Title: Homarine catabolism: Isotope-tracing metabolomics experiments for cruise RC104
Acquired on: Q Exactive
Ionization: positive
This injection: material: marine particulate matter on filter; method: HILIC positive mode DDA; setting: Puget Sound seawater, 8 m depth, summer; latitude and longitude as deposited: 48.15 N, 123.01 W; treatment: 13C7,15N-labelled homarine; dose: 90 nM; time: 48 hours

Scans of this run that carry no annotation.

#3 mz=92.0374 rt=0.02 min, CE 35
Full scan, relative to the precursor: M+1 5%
MAJOR	52.0189 / 65.0268
MODERATE	92.0374
MINOR	65.9512 / 79.9792

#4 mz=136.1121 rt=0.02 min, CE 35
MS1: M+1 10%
MAJOR	136.1120
MINOR	121.0887

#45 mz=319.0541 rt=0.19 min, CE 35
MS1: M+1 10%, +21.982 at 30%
MAJOR	144.9929 / 234.0768
MODERATE	112.0736 / 128.9535

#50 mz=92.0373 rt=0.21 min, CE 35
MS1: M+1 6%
MAJOR	52.0190 / 65.0266
MODERATE	78.9233 / 92.0374

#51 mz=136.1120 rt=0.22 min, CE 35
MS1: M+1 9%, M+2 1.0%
MAJOR	136.1120
MINOR	121.0887

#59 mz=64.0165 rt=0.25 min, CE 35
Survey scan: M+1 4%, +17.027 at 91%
MAJOR	51.3153 / 52.4559 / 55.0173 / 58.4840

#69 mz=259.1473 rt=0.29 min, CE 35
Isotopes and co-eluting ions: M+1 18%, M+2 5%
MAJOR	71.0940 / 74.9997 / 116.9478 / 119.1383 / 133.1012 / 143.9853 / 189.1642 / 199.1479 / 203.1791 / 212.7849 / 213.1635 / 217.1591 / 231.1747 / 241.1596

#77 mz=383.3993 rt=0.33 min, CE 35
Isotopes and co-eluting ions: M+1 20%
MAJOR	128.9534 / 193.1337 / 218.0164 / 313.1761
MODERATE	68.9609 / 71.9594 / 165.1384 / 268.8826 / 306.3831

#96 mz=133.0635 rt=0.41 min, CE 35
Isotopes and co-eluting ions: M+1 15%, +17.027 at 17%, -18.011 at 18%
MAJOR	51.9254 / 68.9005 / 69.0157 / 88.0219 / 118.9412

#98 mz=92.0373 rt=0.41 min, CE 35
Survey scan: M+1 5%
MAJOR	52.0189 / 65.0266
MODERATE	72.0910 / 74.9694 / 92.0373

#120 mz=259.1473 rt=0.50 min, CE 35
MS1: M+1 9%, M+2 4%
MAJOR	68.9256 / 71.9135 / 96.1321 / 106.9627 / 133.1010 / 148.0771 / 161.0963 / 173.1335 / 199.1479 / 217.1591 / 231.1745

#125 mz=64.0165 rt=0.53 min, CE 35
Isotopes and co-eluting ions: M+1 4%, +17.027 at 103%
MAJOR	57.1988 / 64.0188

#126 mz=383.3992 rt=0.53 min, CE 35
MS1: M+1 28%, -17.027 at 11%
MAJOR	128.9538 / 193.1335 / 313.1763
MODERATE	61.9502 / 96.0044 / 143.8573 / 145.0862 / 184.9729 / 251.8722 / 262.2827 / 302.7937 / 331.8036 / 365.2069

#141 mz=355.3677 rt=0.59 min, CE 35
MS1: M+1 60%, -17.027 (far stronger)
MAJOR	68.8966 / 68.9007 / 83.8885 / 88.0784 / 111.8703 / 128.9536 / 144.9275 / 144.9923

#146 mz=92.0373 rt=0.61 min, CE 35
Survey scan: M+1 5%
MAJOR	52.0190 / 65.0267
MODERATE	65.0609 / 66.0219 / 71.9977 / 92.0373

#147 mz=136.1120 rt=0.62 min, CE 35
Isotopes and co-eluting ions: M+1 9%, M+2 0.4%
MAJOR	136.1120
MINOR	121.0888

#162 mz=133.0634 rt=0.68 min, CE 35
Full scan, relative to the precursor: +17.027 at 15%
MAJOR	68.9845 / 72.0813 / 86.9371 / 92.8898 / 105.9113

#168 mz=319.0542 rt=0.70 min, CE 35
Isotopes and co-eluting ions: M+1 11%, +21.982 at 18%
MAJOR	144.9930 / 234.0769
MODERATE	112.0735 / 128.9536

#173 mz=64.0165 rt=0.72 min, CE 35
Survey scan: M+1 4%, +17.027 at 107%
MAJOR	51.6973 / 52.8933 / 53.9082 / 55.1309 / 55.2443 / 55.3014 / 56.3844 / 59.5820

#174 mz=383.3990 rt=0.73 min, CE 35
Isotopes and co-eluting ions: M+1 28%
MAJOR	128.9539 / 193.1335 / 313.1762
MODERATE	63.9008 / 137.9374 / 145.0856 / 155.1438 / 226.8053 / 251.2354 / 257.7218 / 260.8679 / 340.1394 / 359.2488 / 360.1362

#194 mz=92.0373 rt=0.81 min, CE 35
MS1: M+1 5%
MAJOR	52.0189 / 65.0267
MODERATE	66.0219 / 69.0853 / 82.0570 / 92.0372

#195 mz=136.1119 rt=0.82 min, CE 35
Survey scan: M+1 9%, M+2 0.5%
MAJOR	136.1120
MINOR	121.0887

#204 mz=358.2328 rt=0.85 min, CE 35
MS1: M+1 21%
MAJOR	128.9536 / 227.1750 / 313.1752 / 358.2282
MODERATE	62.9824 / 189.9677 / 201.7742

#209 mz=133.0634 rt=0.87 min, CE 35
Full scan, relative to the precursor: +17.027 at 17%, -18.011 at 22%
MAJOR	88.0223 / 96.0762 / 105.0702 / 133.0640

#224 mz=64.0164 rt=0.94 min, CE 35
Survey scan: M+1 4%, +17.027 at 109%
MAJOR	55.9458 / 56.3233 / 58.9068 / 61.4503 / 61.6210 / 64.0188

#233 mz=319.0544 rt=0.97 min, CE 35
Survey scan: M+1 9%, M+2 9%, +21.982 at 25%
MAJOR	144.9929 / 234.0768
MODERATE	112.0734 / 128.9536
MINOR	95.0859 / 99.0970

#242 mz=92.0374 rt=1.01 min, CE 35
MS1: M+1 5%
MAJOR	52.0190 / 65.0268
MODERATE	66.0220 / 92.0373

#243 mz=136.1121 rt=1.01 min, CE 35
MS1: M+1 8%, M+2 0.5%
MAJOR	136.1120
MINOR	121.0888

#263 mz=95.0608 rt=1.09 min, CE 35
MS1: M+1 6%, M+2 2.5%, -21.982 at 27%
MAJOR	54.0346 / 72.0285 / 95.0608
MODERATE	53.9982 / 67.0549 / 68.0501 / 77.9925

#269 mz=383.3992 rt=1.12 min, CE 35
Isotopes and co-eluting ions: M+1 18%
MAJOR	128.9536 / 193.1335 / 220.9241 / 313.1749 / 379.1687
MODERATE	61.9491 / 68.9885 / 75.0949 / 82.0990 / 132.0448 / 145.9216 / 276.9970 / 366.8855 / 366.9324

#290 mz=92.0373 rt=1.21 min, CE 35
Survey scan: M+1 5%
MAJOR	52.0190 / 65.0267
MODERATE	58.9979 / 66.0219 / 90.0708 / 92.0374

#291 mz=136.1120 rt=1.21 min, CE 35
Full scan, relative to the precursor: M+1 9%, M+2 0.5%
MAJOR	136.1120
MINOR	121.0886

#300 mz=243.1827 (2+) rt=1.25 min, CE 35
MAJOR	102.0917 / 123.1169 / 193.1384 / 226.1800 / 243.1828 / 302.1957
MODERATE	57.0706 / 62.0607 / 81.0704 / 85.0653 / 128.1070 / 144.9272 / 180.1744 / 202.1073

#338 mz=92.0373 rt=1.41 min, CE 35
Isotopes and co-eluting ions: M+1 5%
MAJOR	52.0190 / 65.0267
MODERATE	61.0266 / 92.0375

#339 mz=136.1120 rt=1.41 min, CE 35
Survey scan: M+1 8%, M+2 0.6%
MAJOR	136.1121
MINOR	121.0888

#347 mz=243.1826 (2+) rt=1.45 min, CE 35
MAJOR	102.0917 / 123.1169 / 193.1385 / 226.1799 / 243.1830 / 302.1957
MODERATE	62.0608 / 81.0705 / 84.0813 / 85.0652 / 169.0860 / 202.1073 / 215.8869 / 345.2388

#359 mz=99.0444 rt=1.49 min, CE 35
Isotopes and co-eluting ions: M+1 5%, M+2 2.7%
MAJOR	55.0186 / 99.0444
MINOR	58.0659 / 82.0657

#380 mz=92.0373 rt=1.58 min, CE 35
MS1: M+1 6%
MAJOR	52.0190
MODERATE	51.0297 / 65.0267 / 66.0219 / 92.0373

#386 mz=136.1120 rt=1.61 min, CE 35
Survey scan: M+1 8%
MAJOR	136.1120
MINOR	121.0887

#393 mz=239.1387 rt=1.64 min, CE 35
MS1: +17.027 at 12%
MAJOR	193.1337 / 221.1284 / 239.1389
MODERATE	56.0503 / 148.1122 / 164.1070 / 165.1387 / 166.1226 / 176.1071 / 194.1178 / 212.1281
MINOR	89.0602 / 110.0603 / 149.0962

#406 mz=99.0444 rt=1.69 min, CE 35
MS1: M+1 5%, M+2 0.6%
MAJOR	55.0186 / 58.0658 / 99.0444

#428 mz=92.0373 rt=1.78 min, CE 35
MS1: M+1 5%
MAJOR	52.0189
MODERATE	55.9157 / 63.0640 / 65.0267 / 66.0220 / 69.0502 / 69.0556 / 72.0263 / 72.0477 / 85.9336 / 92.0371

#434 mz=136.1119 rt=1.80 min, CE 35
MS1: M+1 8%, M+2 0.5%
MAJOR	136.1120
MINOR	121.0887

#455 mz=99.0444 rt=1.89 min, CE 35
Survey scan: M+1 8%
MAJOR	55.0186 / 58.0659 / 99.0444

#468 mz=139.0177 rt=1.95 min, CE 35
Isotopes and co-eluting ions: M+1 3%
MAJOR	56.9655 / 93.0702 / 95.0132 / 97.0652 / 111.0554 / 111.0803 / 121.0396 / 121.9420 / 122.0602 / 135.1794

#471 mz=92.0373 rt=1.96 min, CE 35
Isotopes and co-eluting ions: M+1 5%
MAJOR	52.0190 / 65.0267
MODERATE	85.8792 / 92.0373

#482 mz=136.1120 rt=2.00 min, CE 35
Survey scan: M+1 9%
MAJOR	136.1120
MINOR	121.0887

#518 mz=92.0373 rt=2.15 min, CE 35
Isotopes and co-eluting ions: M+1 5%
MAJOR	52.0190
MODERATE	59.0746 / 65.0268 / 66.0220 / 92.0373

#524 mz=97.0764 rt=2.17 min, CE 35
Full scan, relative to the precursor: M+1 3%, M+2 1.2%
MAJOR	97.0764
MINOR	56.0502 / 79.0549

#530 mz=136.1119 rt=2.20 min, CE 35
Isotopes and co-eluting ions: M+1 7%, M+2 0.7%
MAJOR	136.1120
MINOR	121.0887

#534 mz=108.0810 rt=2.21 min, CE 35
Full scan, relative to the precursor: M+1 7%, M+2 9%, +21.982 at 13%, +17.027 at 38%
MAJOR	108.0810
MINOR	79.0760

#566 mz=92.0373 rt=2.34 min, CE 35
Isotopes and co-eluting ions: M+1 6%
MAJOR	52.0190
MODERATE	65.0267 / 92.0374
MINOR	70.9105

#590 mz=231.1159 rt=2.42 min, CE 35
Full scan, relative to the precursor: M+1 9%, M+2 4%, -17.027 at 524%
MAJOR	72.0815 / 83.0861 / 86.0970 / 114.0916 / 141.0005 / 158.0271 / 175.0966 / 214.0895 / 214.1437 / 216.0565
MODERATE	95.0498 / 111.0808 / 131.1181 / 213.1601

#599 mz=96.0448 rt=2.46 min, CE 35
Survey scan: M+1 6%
MAJOR	96.0448
MINOR	68.0502

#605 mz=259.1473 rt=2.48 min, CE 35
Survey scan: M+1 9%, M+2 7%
MAJOR	66.0667 / 69.0706 / 71.9259 / 82.0032 / 114.0916 / 143.0549 / 147.1165 / 155.1180 / 156.1379 / 201.8544 / 203.1069 / 204.0071 / 213.1636 / 217.1584

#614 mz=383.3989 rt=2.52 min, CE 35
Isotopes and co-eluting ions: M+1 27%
MAJOR	193.1334 / 301.9984 / 313.1755 / 351.7509
MODERATE	62.9823 / 69.9253 / 71.8759 / 71.8961 / 74.9492 / 109.8580 / 227.9648 / 269.0402 / 320.1475

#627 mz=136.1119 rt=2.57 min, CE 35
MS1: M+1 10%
MAJOR	136.1120
MINOR	121.0887

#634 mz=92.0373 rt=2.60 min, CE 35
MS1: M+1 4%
MAJOR	52.0189
MODERATE	54.0828 / 65.0267 / 73.8880 / 74.0291 / 75.0249 / 75.0841 / 89.9936 / 90.0295 / 92.0372

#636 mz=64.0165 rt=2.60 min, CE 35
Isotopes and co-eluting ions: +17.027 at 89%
MAJOR	50.2779 / 50.9692 / 53.6703 / 54.1510 / 56.1508 / 64.0188

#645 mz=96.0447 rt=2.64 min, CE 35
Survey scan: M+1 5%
MAJOR	96.0448
MINOR	68.0502

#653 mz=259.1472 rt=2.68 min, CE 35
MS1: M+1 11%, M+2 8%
MAJOR	54.0311 / 68.9787 / 69.0180 / 92.1298 / 98.1048 / 133.1013 / 175.1113 / 186.1671 / 189.1634 / 203.1788 / 213.1638 / 217.1586 / 231.1739 / 241.1576

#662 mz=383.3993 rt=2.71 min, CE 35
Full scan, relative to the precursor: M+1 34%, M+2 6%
MAJOR	193.1335 / 313.1755
MODERATE	70.9695 / 163.1636 / 295.8711 / 378.9736

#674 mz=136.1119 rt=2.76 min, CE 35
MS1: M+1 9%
MAJOR	136.1121
MINOR	121.0888

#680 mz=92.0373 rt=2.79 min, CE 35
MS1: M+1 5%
MAJOR	52.0190 / 65.0267
MODERATE	51.3892 / 59.5174 / 63.1635 / 63.8256 / 72.3376 / 77.6874 / 78.8191 / 79.3933 / 87.5075 / 92.0375

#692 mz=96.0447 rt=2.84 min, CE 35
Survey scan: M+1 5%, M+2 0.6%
MAJOR	96.0448
MINOR	68.0502

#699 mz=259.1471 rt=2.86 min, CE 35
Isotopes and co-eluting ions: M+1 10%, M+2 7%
MAJOR	74.9642 / 75.0125 / 132.9653 / 171.1165 / 173.1959 / 175.1122 / 189.1629 / 217.0839 / 217.1583 / 231.1742

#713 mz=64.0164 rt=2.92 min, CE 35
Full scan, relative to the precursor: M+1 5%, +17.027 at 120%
MAJOR	50.1671 / 51.6665 / 64.0187

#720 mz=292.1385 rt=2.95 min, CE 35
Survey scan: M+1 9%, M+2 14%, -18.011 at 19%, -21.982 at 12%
MAJOR	102.9207 / 104.1050 / 121.9025 / 141.9624 / 234.0763

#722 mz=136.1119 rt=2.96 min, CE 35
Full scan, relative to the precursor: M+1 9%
MAJOR	136.1120
MINOR	121.0887

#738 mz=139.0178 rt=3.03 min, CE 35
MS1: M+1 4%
MAJOR	121.0397
MODERATE	56.9655 / 111.0555
MINOR	121.9422

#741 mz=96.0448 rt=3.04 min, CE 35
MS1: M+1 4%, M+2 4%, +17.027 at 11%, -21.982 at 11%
MAJOR	96.0448
MINOR	68.0501 / 69.0342 / 74.8736 / 79.0422 / 81.0578 / 82.9357

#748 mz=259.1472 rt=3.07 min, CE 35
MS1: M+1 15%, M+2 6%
MAJOR	57.0707 / 68.9579 / 81.9564 / 114.0915 / 133.1011 / 161.0960 / 161.9981 / 175.1117 / 200.0525 / 213.1631 / 217.1586 / 219.0409 / 231.1739

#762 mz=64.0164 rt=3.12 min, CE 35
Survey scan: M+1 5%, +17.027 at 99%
MAJOR	54.2675 / 54.7057 / 58.6385 / 64.0190

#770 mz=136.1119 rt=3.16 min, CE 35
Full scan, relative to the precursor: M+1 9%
MAJOR	136.1121
MINOR	121.0888

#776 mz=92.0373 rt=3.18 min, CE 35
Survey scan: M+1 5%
MAJOR	52.0190 / 65.0268
MODERATE	55.7061 / 63.3977 / 66.3113

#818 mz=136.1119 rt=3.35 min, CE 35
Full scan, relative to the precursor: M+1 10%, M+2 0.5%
MAJOR	136.1121
MINOR	121.0889

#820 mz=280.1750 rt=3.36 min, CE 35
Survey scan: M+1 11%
MAJOR	63.9420 / 66.0848 / 68.9283 / 81.8798 / 91.9649 / 109.1014 / 120.0808 / 150.0267 / 167.0564 / 174.9949 / 220.0829 / 238.0930 / 239.1387 / 262.0386

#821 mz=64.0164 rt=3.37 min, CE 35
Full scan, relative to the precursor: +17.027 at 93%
MAJOR	54.2345

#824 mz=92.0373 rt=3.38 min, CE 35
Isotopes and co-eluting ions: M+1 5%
MAJOR	52.0190
MODERATE	65.0267 / 66.0220 / 78.9882 / 92.0376

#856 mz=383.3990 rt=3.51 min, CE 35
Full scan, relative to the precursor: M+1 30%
MAJOR	193.1336 / 217.8889 / 313.1758
MODERATE	69.0632 / 72.0195 / 126.9807 / 145.0857 / 165.1393 / 213.9859 / 246.0376 / 315.1811 / 343.7689 / 365.8657 / 373.6976

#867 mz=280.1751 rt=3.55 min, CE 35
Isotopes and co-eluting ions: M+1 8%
MAJOR	62.9824 / 81.0705 / 82.0480 / 120.0810 / 121.0239 / 150.0267 / 151.1801 / 201.7711 / 220.0827 / 238.0932 / 239.1399 / 268.1907

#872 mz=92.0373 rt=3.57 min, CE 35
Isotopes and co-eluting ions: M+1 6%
MAJOR	52.0190
MODERATE	51.0817 / 65.0267 / 92.0374

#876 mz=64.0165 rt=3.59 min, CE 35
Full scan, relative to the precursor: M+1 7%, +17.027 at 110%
MAJOR	60.4246 / 64.0189

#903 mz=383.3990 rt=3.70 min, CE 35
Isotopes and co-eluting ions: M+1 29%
MAJOR	193.1333 / 313.1762 / 364.8654
MODERATE	83.9704 / 107.0244 / 107.8520 / 128.8452 / 128.9535 / 144.1090 / 165.1390 / 251.9240 / 314.3578 / 330.2333 / 372.8264

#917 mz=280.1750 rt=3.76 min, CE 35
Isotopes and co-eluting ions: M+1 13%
MAJOR	92.0120 / 120.0808 / 121.0236 / 133.9709 / 149.0229 / 150.0268 / 217.0939 / 217.1067 / 224.2178 / 238.0934 / 239.1385 / 271.2983

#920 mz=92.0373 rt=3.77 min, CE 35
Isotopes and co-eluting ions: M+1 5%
MAJOR	52.0190
MODERATE	59.0615 / 65.0266 / 92.0373

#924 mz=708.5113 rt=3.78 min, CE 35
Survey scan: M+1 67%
MAJOR	327.0780 / 383.1399 / 439.2039 / 495.2650 / 551.3276 / 607.3894 / 663.4539
MODERATE	88.8621 / 337.7344 / 476.1702 / 611.7672

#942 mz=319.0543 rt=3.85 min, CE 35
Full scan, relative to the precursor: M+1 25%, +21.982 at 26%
MAJOR	144.9927 / 234.0766
MODERATE	50.0355 / 69.0649 / 94.9749 / 105.0401 / 112.0735 / 218.0141 / 218.7743 / 226.8415

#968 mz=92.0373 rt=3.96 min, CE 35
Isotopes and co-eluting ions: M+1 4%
MAJOR	52.0190
MODERATE	65.0267 / 66.0220 / 71.0098 / 74.0608 / 81.8791 / 82.0381 / 92.0375

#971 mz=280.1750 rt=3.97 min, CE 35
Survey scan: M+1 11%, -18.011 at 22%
MAJOR	120.0808 / 150.0265 / 161.9780 / 193.1334 / 239.1393

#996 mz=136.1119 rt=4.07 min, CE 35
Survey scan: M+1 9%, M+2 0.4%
MAJOR	136.1120
MINOR	121.0888
